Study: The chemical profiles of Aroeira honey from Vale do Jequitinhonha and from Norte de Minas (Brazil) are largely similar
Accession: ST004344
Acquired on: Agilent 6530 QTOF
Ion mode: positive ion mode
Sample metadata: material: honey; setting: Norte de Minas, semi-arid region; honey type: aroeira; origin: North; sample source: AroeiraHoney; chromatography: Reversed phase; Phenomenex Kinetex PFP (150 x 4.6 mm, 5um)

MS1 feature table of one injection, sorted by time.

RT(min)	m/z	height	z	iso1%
10.47	126.949	1.1e3	-	-
10.48	123.116	3.8e3	-	-
10.48	138.092	2.1e3	-	-
10.48	371.160	1.7e3	-	-
10.48	139.007	1.7e3	-	-
10.48	351.134	1.3e3	-	-
10.49	329.172	2.1e3	-	-
10.49	387.132	1.2e3	-	-
10.49	311.108	1.0e3	-	-
10.50	287.109	2.1e3	-	-
10.50	303.176	1.7e3	-	-
10.50	356.178	1.5e3	-	-
10.50	235.026	1.2e3	-	-
10.51	539.266	1.4e3	-	-
10.51	144.101	1.2e3	-	-
10.51	313.174	1.1e3	-	-
10.51	388.131	1.9e3	-	-
10.51	126.967	1.4e3	-	-
10.51	184.087	1.1e3	-	-
10.52	209.153	2.0e3	-	-
10.52	125.096	1.4e3	-	-
10.52	374.196	1.4e3	-	-
10.52	116.934	9.8e2	-	-
10.52	481.262	9.7e2	-	-
10.53	249.147	2.0e3	-	-
10.53	131.084	1.1e3	-	-
10.53	255.003	1.0e3	-	-
10.54	377.216	1.3e3	-	-
10.54	213.107	9.6e2	-	-
10.55	217.103	1.5e3	-	-
10.55	170.997	1.4e3	-	-
10.56	197.049	3.2e3	-	-
10.56	355.127	2.0e3	-	-
10.56	161.062	1.0e3	-	-
10.56	267.063	3.6e3	-	-
10.56	199.064	2.6e3	-	-
10.56	323.140	1.5e3	-	-
10.56	318.160	1.4e3	-	-
10.56	376.130	1.3e3	-	-
10.56	109.076	1.3e3	-	-
10.57	311.105	1.3e3	-	-
10.57	241.142	1.2e3	-	-
10.57	110.070	1.1e3	-	-
10.57	392.289	1.1e3	-	-
10.58	111.044	1.7e3	-	-
10.58	477.203	1.7e3	1	47
10.58	303.177	1.6e3	-	-
10.58	216.100	1.1e3	-	-
10.59	217.107	2.1e3	-	-
10.59	261.126	1.7e3	-	-
10.59	267.113	1.4e3	-	-
10.59	307.113	1.3e3	-	-
10.59	155.070	1.3e3	-	-
10.59	388.134	1.2e3	-	-
10.59	289.156	1.2e3	-	-
10.59	216.123	1.1e3	-	-
10.60	201.123	1.4e3	-	-
10.61	173.080	3.1e3	-	-
10.61	281.093	1.5e3	-	-
10.61	317.115	1.5e3	-	-
10.61	136.111	1.1e3	-	-
10.61	330.176	1.0e3	-	-
10.62	121.029	3.0e3	-	-
10.62	297.240	2.7e3	-	-
10.62	279.159	2.0e3	-	-
10.62	329.171	2.7e3	-	-
10.62	245.079	1.4e3	-	-
10.62	293.126	1.1e3	-	-
10.63	339.134	3.7e3	-	-
10.63	251.126	3.2e3	-	-
10.63	315.157	2.4e3	-	-
10.63	165.054	1.9e3	-	-
10.63	363.119	1.6e3	-	-
10.63	133.100	1.6e3	-	-
10.63	225.016	1.3e3	-	-
10.63	273.184	1.1e3	-	-
10.63	261.042	1.1e3	-	-
10.63	206.019	1.0e3	-	-
10.63	237.108	9.7e2	-	-
10.63	299.163	9.7e2	-	-
10.63	289.127	9.6e2	-	-
10.64	186.044	2.0e3	-	-
10.64	240.995	1.8e3	-	-
10.64	361.144	1.4e3	-	-
10.64	460.274	1.4e3	-	-
10.64	181.078	1.2e3	-	-
10.64	325.272	1.1e3	-	-
10.64	443.246	1.0e3	-	-
10.64	256.970	1.0e3	-	-
10.64	340.128	1.0e3	-	-
10.64	302.993	1.0e3	-	-
10.65	109.065	4.1e3	-	-
10.65	355.103	3.6e3	-	-
10.65	235.044	3.0e3	-	-
10.65	167.069	2.1e3	-	-
10.65	177.021	1.7e3	-	-
10.65	265.027	1.5e3	-	-
10.65	417.085	1.4e3	-	-
10.65	309.125	1.3e3	-	-
10.65	401.110	1.2e3	-	-
10.65	165.127	1.0e3	-	-
10.66	340.165	2.3e3	-	-
10.66	356.102	1.7e3	-	-
10.66	943.991	1.7e3	-	-
10.66	316.158	1.3e3	-	-
10.66	150.127	1.2e3	-	-
10.66	429.240	9.7e2	-	-
10.66	280.147	9.7e2	-	-
10.67	280.097	1.2e3	-	-
10.67	103.054	1.2e3	-	-
10.67	385.150	1.8e3	-	-
10.67	313.176	1.4e3	-	-
10.67	210.123	1.1e3	-	-
10.68	517.224	1.4e3	-	-
10.68	110.069	1.4e3	-	-
10.69	209.114	4.4e3	-	-
10.69	179.142	3.0e3	-	-
10.69	201.125	1.2e3	-	-
10.69	163.038	1.0e3	-	-
10.70	477.822	1.0e3	-	-
10.70	215.124	9.7e2	-	-
10.71	263.088	1.6e3	-	-
10.71	151.111	1.3e3	-	-
10.71	394.299	1.3e3	-	-
10.71	449.790	1.2e3	-	-
10.71	162.111	1.2e3	-	-
10.71	384.194	1.1e3	-	-
10.71	255.084	1.0e3	-	-
10.71	245.074	9.8e2	-	-
10.72	279.160	1.4e3	-	-
10.72	456.185	1.3e3	-	-
10.72	379.097	1.2e3	-	-
10.72	190.049	1.1e3	-	-
10.72	138.062	1.1e3	-	-
10.72	107.049	1.1e3	-	-
10.72	266.054	1.1e3	-	-
10.72	223.065	1.0e3	-	-
10.73	207.033	3.9e3	-	-
10.73	265.055	3.5e3	-	-
10.73	383.126	1.9e3	-	-
10.73	174.091	1.5e3	-	-
10.73	118.041	1.4e3	-	-
10.73	564.359	1.3e3	-	-
10.73	292.990	9.6e2	-	-
10.73	151.075	3.8e3	-	-
10.73	281.034	3.6e3	-	-
10.73	161.060	3.5e3	-	-
10.73	219.060	3.0e3	-	-
10.73	135.080	2.1e3	-	-
10.73	134.070	1.3e3	-	-
10.73	119.049	1.3e3	-	-
10.73	453.083	1.2e3	-	-
10.73	296.153	1.1e3	-	-
10.73	281.094	1.1e3	-	-
10.73	108.056	1.0e3	-	-
10.74	223.005	4.2e3	-	-
10.74	369.147	3.0e3	1	30
10.74	220.095	2.2e3	-	-
10.74	179.070	2.1e3	-	-
10.74	261.123	1.5e3	-	-
10.74	350.107	1.1e3	-	-
10.74	346.130	1.0e3	-	-
10.75	105.070	2.8e3	-	-
10.75	123.079	2.3e3	-	-
10.75	189.065	2.0e3	-	-
10.75	172.113	9.9e2	-	-
10.76	381.145	2.7e3	-	-
10.76	148.075	1.2e3	-	-
10.76	419.314	1.2e3	-	-
10.76	305.156	1.0e3	-	-
10.77	441.298	1.4e3	-	-
10.77	149.095	1.3e3	-	-
10.77	318.162	1.2e3	-	-
10.77	167.068	1.1e3	-	-
10.77	211.027	9.8e2	-	-
10.78	267.064	3.9e3	-	-
10.78	176.071	2.4e3	-	-
10.78	121.028	1.9e3	-	-
10.78	214.017	9.8e2	-	-
10.79	158.059	2.8e3	-	-
10.79	267.111	1.9e3	-	-
10.79	223.096	1.8e3	-	-
10.79	285.124	1.5e3	-	-
10.79	265.104	1.4e3	-	-
10.79	348.082	1.0e3	-	-
10.80	363.132	4.1e3	-	-
10.80	118.065	3.6e3	-	-
10.80	249.138	1.4e3	-	-
10.80	313.175	1.3e3	-	-
10.81	114.091	1.6e3	-	-
10.81	265.102	1.5e3	-	-
10.82	150.126	1.2e3	-	-
10.82	260.088	9.9e2	-	-
10.83	261.121	1.6e3	-	-
10.83	119.085	1.5e3	-	-
10.83	265.025	1.4e3	-	-
10.83	297.131	1.3e3	-	-
10.83	293.136	9.8e2	-	-
10.83	277.100	9.7e2	-	-
10.83	150.091	3.6e3	-	-
10.83	209.115	2.6e3	-	-
10.83	161.061	1.8e3	-	-
10.84	177.126	2.3e3	1	21
10.84	137.096	1.5e3	-	-
10.84	147.080	1.4e3	-	-
10.84	201.123	1.4e3	-	-
10.84	308.088	1.3e3	-	-
10.84	441.294	1.0e3	-	-
10.84	120.906	1.0e3	-	-
10.84	138.098	1.0e3	-	-
10.85	111.081	2.7e3	-	-
10.85	163.112	2.0e3	-	-
10.85	139.075	1.9e3	-	-
10.85	195.137	1.3e3	-	-
10.86	135.116	2.4e3	-	-
10.86	271.114	2.1e3	-	-
10.86	307.086	1.9e3	-	-
10.86	187.111	1.8e3	-	-
10.86	181.123	1.5e3	-	-
10.86	109.073	1.4e3	-	-
10.86	303.148	1.1e3	-	-
10.87	109.028	1.6e3	-	-
10.87	269.138	1.1e3	-	-
10.87	129.053	1.0e3	-	-
10.88	335.100	3.3e3	-	-
10.88	145.074	2.0e3	-	-
10.88	121.099	1.5e3	-	-
10.88	441.299	1.3e3	-	-
10.88	348.123	1.0e3	-	-
10.88	311.143	1.0e3	-	-
10.88	144.101	9.7e2	-	-
10.88	278.079	9.6e2	-	-
10.89	333.153	2.9e3	-	-
10.89	141.957	1.4e3	-	-
10.89	441.800	1.4e3	-	-
10.89	149.093	1.3e3	-	-
10.89	309.126	1.1e3	-	-
10.89	268.066	1.1e3	-	-
10.89	265.105	2.1e3	-	-
10.89	345.146	1.2e3	-	-
10.89	372.219	1.1e3	-	-
10.89	331.141	1.1e3	-	-
10.89	122.053	1.0e3	-	-
10.90	365.119	3.8e3	1	19
10.90	352.211	2.4e3	-	-
10.90	275.136	1.5e3	-	-
10.90	282.123	1.4e3	-	-
10.90	409.090	1.2e3	-	-
10.91	439.189	1.9e3	-	-
10.91	275.141	1.3e3	-	-
10.92	355.173	3.5e3	-	-
10.92	347.203	3.1e3	1	25
10.92	253.104	2.4e3	-	-
10.92	175.007	1.7e3	-	-
10.92	241.104	1.5e3	-	-
10.92	363.110	1.4e3	-	-
10.92	399.145	1.3e3	-	-
10.92	341.266	1.3e3	-	-
10.92	325.211	1.2e3	-	-
10.92	372.214	1.0e3	-	-
10.92	285.124	1.0e3	-	-
10.93	149.060	1.8e3	-	-
10.94	349.099	3.8e3	-	-
10.94	195.102	1.2e3	-	-
10.94	943.988	1.1e3	-	-
10.94	386.153	1.1e3	-	-
10.94	170.998	1.1e3	-	-
10.94	257.070	1.0e3	-	-
10.94	504.298	1.6e3	-	-
10.94	186.148	1.5e3	-	-
10.94	104.107	1.4e3	-	-
10.94	369.149	1.4e3	-	-
10.94	487.274	1.2e3	-	-
10.94	162.113	9.7e2	-	-
10.95	123.099	2.9e3	-	-
10.95	363.166	1.5e3	-	-
10.95	136.112	1.0e3	-	-
10.96	318.164	2.8e3	-	-
10.96	483.177	1.6e3	-	-
10.96	327.147	1.6e3	-	-
10.96	174.054	1.2e3	-	-
10.97	427.100	2.8e3	-	-
10.97	326.149	2.4e3	-	-
10.97	365.102	2.1e3	-	-
10.97	217.046	1.3e3	-	-
10.97	233.121	1.3e3	-	-
10.97	110.071	1.2e3	-	-
10.98	293.129	2.3e3	-	-
10.98	344.135	1.9e3	-	-
10.98	376.084	1.7e3	-	-
10.98	137.060	1.4e3	-	-
10.98	193.049	1.2e3	-	-
10.98	360.175	1.1e3	-	-
10.98	163.074	1.0e3	-	-
10.98	177.091	1.0e3	-	-
10.98	118.065	9.8e2	-	-
10.99	325.103	3.2e3	-	-
10.99	245.119	1.8e3	-	-
10.99	205.086	1.4e3	-	-
10.99	360.113	1.3e3	-	-
10.99	153.091	1.1e3	-	-
10.99	352.099	1.1e3	-	-
10.99	217.111	1.0e3	-	-
10.99	371.037	1.0e3	-	-
10.99	250.085	1.0e3	-	-
11.00	315.157	1.8e3	-	-
11.00	203.105	1.5e3	-	-
11.00	111.044	1.5e3	-	-
11.00	335.134	1.4e3	-	-
11.00	257.099	1.1e3	-	-
11.00	265.102	9.6e2	-	-
11.00	137.963	1.1e3	-	-
11.01	475.323	1.3e3	-	-
11.01	166.091	1.3e3	-	-
11.01	197.116	1.2e3	-	-
11.01	453.345	1.1e3	-	-
11.02	321.131	3.0e3	-	-
11.02	187.086	1.8e3	-	-
11.02	109.071	1.7e3	-	-
11.02	149.097	1.1e3	-	-
11.02	405.171	1.1e3	-	-
11.02	256.107	1.0e3	-	-
11.02	317.119	1.0e3	-	-
11.03	355.173	4.2e3	1	18
11.03	150.123	1.0e3	-	-
11.04	247.130	2.9e3	-	-
11.04	188.069	1.1e3	-	-
11.04	207.138	1.1e3	-	-
11.04	289.122	9.9e2	-	-
11.05	281.137	1.5e3	-	-
11.05	275.116	1.1e3	-	-
11.05	118.918	2.4e3	-	-
11.05	109.065	2.1e3	-	-
11.05	279.159	1.7e3	-	-
11.05	217.050	1.4e3	-	-
11.05	151.074	1.2e3	-	-
11.06	209.114	2.6e3	-	-
11.06	268.065	1.5e3	-	-
11.06	109.076	1.2e3	-	-
11.06	111.089	1.1e3	-	-
11.06	408.158	1.0e3	-	-
11.07	323.139	4.4e3	-	-
11.07	344.148	2.2e3	-	-
11.07	116.930	1.5e3	-	-
11.07	239.089	1.2e3	-	-
11.07	139.111	1.0e3	-	-
11.08	123.098	3.5e3	-	-
11.08	329.167	1.8e3	-	-
11.08	369.063	1.3e3	-	-
11.08	229.142	1.1e3	-	-
11.09	228.064	1.4e3	-	-
11.09	241.111	9.7e2	-	-
11.09	194.118	9.7e2	-	-
11.10	110.067	1.3e3	-	-
11.10	348.087	1.2e3	-	-
11.10	215.125	1.1e3	-	-
11.10	301.196	1.0e3	-	-
11.10	207.030	9.9e2	-	-
11.10	281.046	9.6e2	-	-
11.11	345.153	1.4e3	-	-
11.11	128.142	1.1e3	-	-
11.11	133.049	9.9e2	-	-
11.11	291.118	9.8e2	-	-
11.12	365.112	2.9e3	-	-
11.12	387.096	2.6e3	-	-
11.12	221.089	1.6e3	-	-
11.12	159.085	1.3e3	-	-
11.12	441.302	1.2e3	-	-
11.12	204.887	1.0e3	-	-
11.13	351.135	1.6e3	-	-
11.13	203.081	1.6e3	-	-
11.14	137.059	1.1e3	-	-
11.14	267.118	1.0e3	-	-
11.15	285.129	2.6e3	-	-
11.15	420.202	1.7e3	-	-
11.15	201.078	1.6e3	-	-
11.15	245.138	1.0e3	-	-
11.15	111.009	9.6e2	-	-
11.16	247.088	2.8e3	-	-
11.16	274.174	1.7e3	-	-
11.16	348.162	1.6e3	-	-
11.16	160.075	1.2e3	-	-
11.16	148.040	1.1e3	-	-
11.17	162.055	1.6e3	-	-
11.17	120.043	1.5e3	-	-
11.17	158.060	1.4e3	-	-
11.17	182.191	1.1e3	-	-
11.18	657.366	3.0e3	1	32
11.18	287.146	2.0e3	-	-
11.18	444.244	1.5e3	-	-
11.18	321.126	1.4e3	-	-
11.18	153.091	1.3e3	-	-
11.18	217.105	1.3e3	-	-
11.18	133.098	1.1e3	-	-
11.18	143.059	1.0e3	-	-
11.19	340.178	3.7e3	2	27
11.19	362.217	3.6e3	-	-
11.19	123.115	3.0e3	-	-
11.19	151.111	2.3e3	-	-
11.19	111.090	1.4e3	-	-
